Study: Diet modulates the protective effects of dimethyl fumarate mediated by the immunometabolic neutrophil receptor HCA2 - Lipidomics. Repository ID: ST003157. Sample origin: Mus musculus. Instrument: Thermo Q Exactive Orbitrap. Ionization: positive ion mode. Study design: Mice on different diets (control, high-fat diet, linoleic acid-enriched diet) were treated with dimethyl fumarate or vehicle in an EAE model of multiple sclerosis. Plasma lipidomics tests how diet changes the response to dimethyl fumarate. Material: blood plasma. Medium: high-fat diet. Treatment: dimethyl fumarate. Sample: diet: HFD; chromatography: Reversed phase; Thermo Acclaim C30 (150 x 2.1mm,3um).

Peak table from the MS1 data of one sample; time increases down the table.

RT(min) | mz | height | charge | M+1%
34.93 | 876.800 | 2.0e5 | 1 | 55
34.93 | 898.788 | 1.9e5 | - | -
35.21 | 509.920 | 2.5e5 | 1 | 20
35.21 | 495.904 | 2.3e5 | 1 | 19
35.21 | 541.874 | 2.1e5 | - | -
35.21 | 495.868 | 1.9e5 | - | -
35.29 | 695.573 | 3.1e5 | 1 | 51
35.88 | 492.496 | 5.2e5 | - | -
36.19 | 608.616 | 2.9e5 | - | -
36.21 | 524.522 | 4.5e5 | - | -
36.21 | 553.556 | 2.1e5 | - | -
36.39 | 580.585 | 3.7e5 | - | -
36.39 | 520.527 | 2.6e5 | - | -
36.39 | 493.499 | 2.0e5 | - | -
36.39 | 525.525 | 1.8e5 | - | -
36.41 | 464.464 | 5.5e5 | - | -
36.41 | 552.553 | 4.8e5 | - | -
36.57 | 636.647 | 2.3e5 | - | -
36.57 | 465.467 | 2.0e5 | - | -
36.70 | 510.506 | 1.9e5 | - | -
36.74 | 852.852 | 1.0e6 | 1 | 14
36.74 | 634.874 | 9.9e5 | 1 | 9
36.74 | 920.840 | 9.8e5 | 1 | 12
36.74 | 716.877 | 9.7e5 | 1 | 7
36.74 | 566.887 | 9.5e5 | 1 | 12
36.74 | 702.862 | 9.2e5 | 1 | 9
36.74 | 988.827 | 9.1e5 | 1 | 14
36.74 | 770.849 | 8.4e5 | 1 | 13
36.74 | 784.865 | 8.4e5 | 1 | 11
36.74 | 256.299 | 8.2e5 | 1 | 26
36.74 | 906.824 | 8.0e5 | 1 | 11
36.74 | 648.890 | 7.9e5 | 1 | 8
36.74 | 1056.815 | 7.8e5 | 1 | 21
36.74 | 580.903 | 7.8e5 | 1 | 9
36.74 | 430.912 | 7.7e5 | 1 | 8
36.74 | 498.900 | 7.4e5 | 1 | 8
36.74 | 1124.801 | 7.1e5 | 1 | 23
36.74 | 838.836 | 7.1e5 | 1 | 16
36.74 | 444.928 | 7.0e5 | 1 | 7
36.74 | 974.811 | 6.9e5 | 1 | 16
36.74 | 512.916 | 6.6e5 | 1 | 10
36.74 | 1042.799 | 6.4e5 | 1 | 22
36.74 | 1192.789 | 5.5e5 | 1 | 29
36.74 | 866.868 | 4.9e5 | 1 | 14
36.74 | 1002.844 | 4.8e5 | 1 | 19
36.74 | 934.856 | 4.6e5 | - | -
36.74 | 1110.786 | 4.3e5 | 1 | 29
36.74 | 1070.831 | 4.2e5 | 1 | 26
36.74 | 1260.776 | 4.1e5 | - | -
36.74 | 730.893 | 3.5e5 | - | -
36.74 | 798.881 | 3.5e5 | - | -
36.74 | 1138.819 | 3.5e5 | 1 | 27
36.74 | 954.833 | 3.2e5 | - | -
36.74 | 1206.806 | 3.2e5 | 1 | 29
36.74 | 594.918 | 3.2e5 | - | -
36.74 | 1328.765 | 3.0e5 | - | -
36.74 | 662.906 | 3.0e5 | - | -
36.74 | 1178.773 | 2.9e5 | 1 | 28
36.74 | 1246.758 | 2.4e5 | - | -
36.74 | 1396.751 | 2.3e5 | - | -
36.74 | 1274.795 | 2.3e5 | - | -
36.74 | 913.830 | 2.2e5 | - | -
36.74 | 526.931 | 2.2e5 | - | -
36.74 | 981.818 | 2.2e5 | - | -
36.74 | 1342.781 | 2.1e5 | - | -
36.74 | 1015.813 | 2.1e5 | 1 | 31
36.74 | 458.944 | 2.1e5 | - | -
36.74 | 1090.808 | 2.0e5 | - | -
36.74 | 886.846 | 2.0e5 | - | -
36.74 | 1464.738 | 2.0e5 | - | -
36.74 | 811.850 | 1.9e5 | - | -
36.74 | 777.857 | 1.9e5 | - | -
36.74 | 1022.822 | 1.9e5 | - | -
36.74 | 1226.784 | 1.8e5 | - | -
36.74 | 845.844 | 1.8e5 | - | -
36.79 | 331.045 | 3.3e5 | - | -
36.82 | 411.094 | 2.0e5 | - | -
